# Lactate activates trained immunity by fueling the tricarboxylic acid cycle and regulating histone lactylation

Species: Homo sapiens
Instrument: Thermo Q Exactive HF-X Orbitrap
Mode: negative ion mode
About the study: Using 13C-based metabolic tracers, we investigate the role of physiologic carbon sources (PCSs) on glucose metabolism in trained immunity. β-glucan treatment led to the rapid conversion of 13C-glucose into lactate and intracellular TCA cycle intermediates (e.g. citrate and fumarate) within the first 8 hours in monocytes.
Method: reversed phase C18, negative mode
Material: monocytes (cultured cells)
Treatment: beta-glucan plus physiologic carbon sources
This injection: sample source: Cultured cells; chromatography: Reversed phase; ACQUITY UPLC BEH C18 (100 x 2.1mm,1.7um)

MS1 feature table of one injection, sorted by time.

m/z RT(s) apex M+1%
124.008 206 2.8e5 -
174.957 206 2.5e5 -
174.957 208 2.4e5 -
89.025 209 5.7e5 -
89.025 210 7.3e5 -
124.008 210 3.0e5 -
243.045 214 4.1e5 9
124.008 214 3.2e5 -
174.957 215 2.5e5 -
89.025 216 6.3e5 -
89.025 218 6.5e5 -
89.025 223 8.0e5 -
784.156 224 1.1e6 28
89.025 225 7.0e5 -
124.008 226 2.3e5 -
89.025 226 6.6e5 -
124.008 228 2.4e5 -
174.957 228 2.4e5 -
184.098 230 4.4e5 9
202.109 232 2.6e5 10
89.025 233 5.4e5 -
174.957 235 2.5e5 -
124.008 235 2.6e5 -
89.025 236 5.3e5 -
124.008 238 2.7e5 -
89.025 238 8.1e5 -
278.071 238 2.4e5 10
124.008 240 2.8e5 -
121.030 242 2.6e5 8
226.875 243 3.8e5 2
218.083 245 3.5e5 11
124.008 246 2.5e5 -
89.025 247 5.7e5 -
187.008 249 1.8e6 7
89.025 250 6.6e5 -
124.008 251 2.6e5 -
112.986 252 2.1e5 -
174.957 253 2.4e5 -
89.025 256 5.7e5 -
168.990 257 3.6e5 3
89.025 258 5.4e5 -
89.025 259 6.3e5 -
124.008 260 2.9e5 -
342.089 261 2.2e5 11
89.025 262 6.0e5 -
112.986 263 2.3e5 -
89.025 265 5.1e5 -
124.008 266 3.5e5 -
89.025 267 5.1e5 -
89.025 268 6.4e5 -
202.055 270 7.2e5 8
236.097 270 3.3e5 8
89.025 270 5.5e5 -
89.025 271 6.0e5 -
89.025 275 7.9e5 -
255.089 275 2.9e5 13
411.109 275 4.2e5 18
421.137 275 2.8e5 19
375.132 275 2.4e5 11
174.957 275 2.4e5 -
438.128 275 2.1e5 16
124.008 276 3.5e5 -
89.025 279 6.9e5 -
124.008 279 4.1e5 -
89.025 281 5.9e5 -
174.957 281 2.1e5 -
124.008 284 4.5e5 -
112.986 284 2.5e5 -
199.008 287 3.4e5 9
89.025 288 6.6e5 -
124.008 288 4.8e5 -
89.025 292 6.1e5 -
124.008 294 5.0e5 -
138.020 296 4.1e5 7
89.025 298 6.7e5 -
124.008 298 4.7e5 -
160.843 301 2.0e5 4
89.025 301 6.6e5 -
89.025 302 6.3e5 -
124.008 308 6.1e5 -
144.046 309 2.9e5 10
112.986 309 2.2e5 -
159.103 309 2.2e5 8
112.052 310 2.3e5 -
89.025 311 6.6e5 -
201.023 311 3.0e5 8
89.025 312 7.1e5 -
356.220 312 2.5e5 16
89.025 315 6.7e5 -
174.957 317 2.0e5 -
124.008 318 3.8e5 -
112.986 318 2.8e5 -
89.025 323 6.0e5 -
112.986 323 3.0e5 -
89.025 326 5.9e5 -
112.986 332 3.5e5 -
174.957 333 2.0e5 -
112.986 339 3.6e5 -
89.025 342 6.4e5 -
89.025 344 7.1e5 -
112.986 344 3.8e5 -
89.025 347 6.6e5 -
89.025 348 6.4e5 -
112.986 352 3.8e5 -
89.025 353 5.8e5 -
112.986 359 3.9e5 -
89.025 361 6.0e5 -
112.986 362 3.9e5 -
89.025 372 5.9e5 -
112.986 373 4.0e5 -
89.025 373 5.5e5 -
89.025 375 6.3e5 -
112.986 377 4.2e5 -
89.025 380 6.0e5 -
89.025 382 5.6e5 -
112.986 382 3.9e5 -
89.025 383 6.6e5 -
221.082 383 4.8e5 12
112.986 387 4.4e5 -
112.986 388 4.2e5 -
89.025 390 5.5e5 -
89.025 393 6.2e5 -
89.025 394 5.5e5 -
89.025 397 5.7e5 -
242.177 399 4.8e5 13
112.986 399 4.2e5 -
89.025 406 6.3e5 -
112.986 406 4.8e5 -
89.025 411 6.1e5 -
112.986 417 4.6e5 -
89.025 420 6.3e5 -
112.986 421 5.2e5 -
187.134 422 2.4e5 -
89.025 423 6.1e5 -
187.134 423 7.9e5 11
244.102 424 5.7e5 11
514.285 424 1.5e6 25
329.234 425 7.5e5 19
89.025 425 6.1e5 -
89.025 430 6.7e5 -
112.052 430 2.8e5 -
329.234 433 7.2e5 19
89.025 433 5.8e5 -
89.025 435 6.0e5 -
112.986 435 5.5e5 -
112.986 442 5.7e5 -
305.083 442 3.1e5 20
329.234 445 2.7e5 19
293.176 446 1.6e7 19
236.106 446 1.5e6 13
221.155 446 9.5e5 14
587.360 446 4.8e5 29
329.153 446 3.8e5 16
361.164 447 5.1e5 17
378.154 447 2.1e5 20
112.052 447 2.9e5 -
89.025 448 6.5e5 -
239.129 450 2.2e5 13
112.986 456 5.4e5 -
89.025 456 5.4e5 -
351.219 456 4.0e5 21
89.025 458 6.0e5 -
338.198 460 2.3e6 18
328.169 460 7.3e5 17
235.122 460 3.9e5 12
221.155 460 3.1e5 13
112.986 462 4.9e5 -
377.234 462 3.0e5 -
239.060 462 2.9e5 6
89.025 464 5.3e5 -
213.150 464 5.1e5 12
112.052 465 3.4e5 -
375.219 466 2.2e5 22
353.234 468 4.5e5 20
112.986 469 5.4e5 -
112.986 472 5.5e5 -
89.025 472 5.3e5 -
89.025 474 5.0e5 -
353.234 476 2.3e5 -
514.285 476 1.8e6 26
89.025 476 5.9e5 -
377.234 477 2.1e5 -
112.986 479 5.8e5 -
311.223 480 8.6e5 19
112.986 484 6.3e5 -
89.025 484 6.1e5 -
112.052 484 3.3e5 -
309.208 484 2.7e5 18
89.025 489 6.0e5 -
89.025 491 6.2e5 -
309.208 493 1.0e6 19
215.166 493 9.0e5 12
269.132 493 3.4e5 13
112.986 494 6.0e5 -
239.166 497 8.4e5 16
311.223 498 2.9e6 19
89.025 498 6.6e5 -
112.052 498 3.7e5 -
112.986 502 6.3e5 -
303.197 506 3.0e5 17
